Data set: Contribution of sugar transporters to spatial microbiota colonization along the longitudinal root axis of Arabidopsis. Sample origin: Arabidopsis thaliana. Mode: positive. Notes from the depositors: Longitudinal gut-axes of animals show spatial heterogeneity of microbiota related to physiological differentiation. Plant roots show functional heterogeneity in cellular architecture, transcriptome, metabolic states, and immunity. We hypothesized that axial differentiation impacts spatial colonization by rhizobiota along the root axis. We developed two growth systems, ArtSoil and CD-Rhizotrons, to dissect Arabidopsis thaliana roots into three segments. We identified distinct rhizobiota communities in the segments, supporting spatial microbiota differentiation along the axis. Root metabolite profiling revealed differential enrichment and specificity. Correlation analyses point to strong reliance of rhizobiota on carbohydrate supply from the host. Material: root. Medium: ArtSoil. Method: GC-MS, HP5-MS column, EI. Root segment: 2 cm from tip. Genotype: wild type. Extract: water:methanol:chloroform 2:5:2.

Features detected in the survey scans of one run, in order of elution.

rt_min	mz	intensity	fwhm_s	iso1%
16.24	117.036	4.3e3	2	14
16.28	169.064	1.0e4	2	15
16.28	243.116	7.8e3	2	23
16.28	189.070	2.7e3	3	-
16.28	221.078	2.3e3	4	23
16.29	217.101	1.6e4	2	23
16.29	271.110	7.5e3	2	23
16.29	129.068	6.3e3	3	-
16.29	191.087	4.7e3	2	-
16.29	129.034	4.6e3	3	-
16.29	117.035	4.1e3	3	-
16.29	331.148	3.0e3	2	-
16.29	133.045	2.4e3	2	-
16.29	103.054	4.4e3	3	-
16.29	204.095	3.2e3	3	-
16.29	133.012	2.7e3	4	-
16.29	229.101	2.4e3	2	-
16.30	205.101	6.2e3	3	-
16.31	157.065	4.4e3	3	-
16.31	319.149	1.8e4	2	29
16.32	327.299	7.7e3	2	31
16.32	78.026	4.6e3	37	-
16.32	89.039	2.2e3	3	-
16.34	357.103	2.0e3	3	32
16.36	290.120	2.1e3	2	-
16.37	202.065	3.9e3	1	-
16.37	217.088	9.1e3	2	22
16.37	202.063	4.4e3	2	20
16.37	301.110	3.6e3	2	30
16.37	316.135	1.1e4	2	27
16.43	221.078	2.3e3	4	-
16.44	74.044	4.3e3	2	-
16.44	271.110	3.1e3	2	26
16.44	129.068	2.5e3	3	-
16.44	361.159	1.4e4	2	31
16.44	217.100	6.5e3	2	-
16.44	169.064	4.2e3	2	-
16.44	243.116	3.0e3	2	26
16.44	218.103	2.0e3	2	-
16.45	129.034	2.0e3	3	-
16.47	281.043	2.3e3	4	-
16.51	72.042	2.4e3	2	-
16.51	157.065	2.0e3	5	17
16.51	117.037	2.0e3	6	-
16.51	319.151	8.1e3	2	29
16.51	205.102	2.8e3	2	-
16.56	147.170	2.0e3	14	-
16.56	207.028	1.1e4	2	23
16.56	281.045	9.4e3	2	-
16.56	369.114	7.6e3	2	37
16.56	222.080	4.6e3	2	-
16.56	355.063	3.3e3	2	-
16.57	295.097	1.1e4	2	29
16.57	223.078	2.7e3	2	-
16.57	341.012	2.6e3	2	-
16.73	149.057	5.0e3	1	-
16.73	338.250	3.3e3	2	-
16.74	135.075	2.7e3	1	-
16.74	136.084	2.1e3	2	-
16.74	409.124	2.0e3	2	-
16.74	67.053	1.8e4	2	-
16.74	81.068	1.6e4	2	-
16.74	337.249	1.5e4	2	26
16.74	95.083	1.2e4	3	-
16.74	262.224	7.6e3	1	21
16.74	82.075	6.5e3	2	-
16.74	80.059	6.4e3	1	-
16.74	109.098	5.6e3	3	-
16.74	68.060	5.5e3	2	-
16.74	94.076	5.0e3	2	-
16.74	135.113	4.9e3	2	-
16.74	96.089	4.7e3	3	-
16.74	150.102	4.5e3	1	-
16.74	78.032	4.4e3	1	-
16.74	178.168	4.2e3	1	19
16.74	83.083	3.6e3	4	-
16.74	108.090	3.2e3	2	-
16.74	131.078	2.9e3	1	-
16.74	149.126	2.7e3	1	-
16.74	110.105	2.6e3	3	-
16.74	123.113	2.3e3	4	-
16.74	122.105	2.2e3	2	-
16.74	69.068	5.2e3	5	-
16.74	97.097	3.4e3	3	-
16.74	220.214	2.1e3	1	-
16.75	61.010	2.8e3	5	-
16.76	78.028	4.4e3	2	-
16.76	185.096	3.6e3	2	-
16.76	83.048	2.1e3	3	-
16.76	84.055	5.4e3	2	-
16.76	199.111	5.3e3	2	14
16.76	145.066	5.2e3	3	-
16.76	96.055	5.0e3	3	-
16.76	264.239	3.6e3	2	21
16.76	357.275	3.2e3	2	27
16.76	97.062	2.9e3	3	-
16.76	183.081	2.3e3	3	-
16.76	354.289	2.1e3	2	-
16.76	110.070	2.1e3	3	-
16.77	77.024	5.6e3	2	-
16.77	98.071	5.4e3	2	-
16.77	222.228	2.6e3	2	24
16.77	143.050	2.1e3	4	-
16.79	314.283	2.2e3	2	31
16.79	91.053	9.0e3	2	-
16.79	107.083	6.4e3	2	-
16.79	94.075	6.2e3	1	-
16.79	78.036	5.5e3	1	-
16.79	121.099	5.5e3	2	-
16.79	335.233	4.4e3	1	28
16.79	149.128	3.6e3	2	-
16.79	105.067	3.5e3	2	-
16.79	131.079	3.1e3	1	-
16.79	93.068	1.3e4	2	-
16.79	80.059	8.1e3	2	-
16.79	108.091	4.4e3	2	-
16.79	122.105	3.0e3	2	-
16.79	119.083	2.9e3	5	-
16.79	133.098	2.7e3	2	-
16.79	65.038	2.0e3	2	-
16.84	333.132	4.4e3	2	33
16.84	131.034	4.1e3	4	-
16.86	372.186	2.9e3	2	-
16.86	207.115	2.0e3	2	-
16.93	157.066	2.7e3	2	-
16.93	185.096	1.4e4	2	17
16.93	69.069	1.3e4	2	-
16.93	313.250	1.2e4	2	26
16.93	257.187	1.1e4	2	22
16.93	81.069	1.1e4	2	-
16.93	95.084	9.7e3	2	-
16.93	67.053	9.3e3	2	-
16.93	98.071	8.9e3	2	-
16.93	61.010	8.6e3	2	7
16.93	297.220	7.6e3	2	19
16.93	171.080	7.5e3	2	15
16.93	360.292	6.3e3	2	35
16.93	187.111	6.2e3	2	-
16.93	243.172	5.9e3	1	-
16.93	297.286	5.7e3	1	28
16.93	159.080	5.4e3	2	20
16.93	271.203	4.9e3	2	22
16.93	215.141	4.9e3	2	26
16.93	299.233	4.4e3	2	-
16.93	69.030	4.0e3	2	-
16.93	97.063	4.0e3	2	-
16.93	109.098	3.9e3	2	-
16.93	85.047	3.9e3	2	-
16.93	93.067	3.9e3	2	-
16.93	84.055	3.6e3	2	-
16.93	229.157	3.0e3	2	-
16.93	112.086	3.0e3	2	-
16.93	99.065	3.0e3	2	-
16.93	89.040	3.0e3	2	-
16.93	327.265	2.6e3	1	27
16.93	107.083	2.6e3	2	-
16.93	340.272	2.5e3	2	-
16.93	121.099	2.4e3	2	-
16.93	311.231	2.2e3	2	-
16.93	283.202	2.2e3	2	-
16.93	147.169	2.0e3	3	-
16.93	85.098	2.0e3	2	-
16.93	82.072	2.0e3	2	-
16.94	143.050	1.2e4	2	-
16.94	133.064	1.1e4	2	-
16.94	83.084	7.3e3	2	-
16.94	72.038	6.0e3	2	-
16.94	111.079	6.0e3	2	-
16.94	97.097	5.4e3	2	-
16.94	241.157	4.9e3	2	25
16.94	71.084	3.6e3	2	-
16.94	199.111	3.2e3	2	-
16.94	255.173	3.2e3	2	-
16.94	227.142	3.1e3	2	-
16.94	111.110	3.0e3	2	-
16.94	342.442	2.4e3	1	-
16.94	91.053	2.3e3	2	-
16.94	83.048	2.3e3	1	-
16.94	285.218	2.3e3	2	-
16.94	173.095	2.2e3	1	-
16.94	135.113	2.1e3	2	-
16.94	298.222	2.1e3	2	-
16.94	213.126	2.0e3	1	24
16.94	99.062	2.5e3	2	-
16.94	78.027	4.5e3	65	-
16.97	133.043	3.8e3	2	-
16.97	433.197	2.5e3	2	42
16.97	398.108	7.0e3	2	30
16.97	191.087	6.4e3	2	18
16.97	133.012	5.1e3	2	-
16.97	242.110	4.6e3	2	-
16.97	497.129	4.1e3	2	45
16.97	394.113	3.6e3	2	-
16.97	308.058	3.2e3	2	-
16.97	370.110	3.1e3	2	-
16.97	225.042	2.6e3	2	-
16.97	156.058	2.3e3	2	-
16.97	244.110	2.2e3	1	-
16.97	343.146	1.3e4	2	-
16.97	422.108	1.0e4	2	42
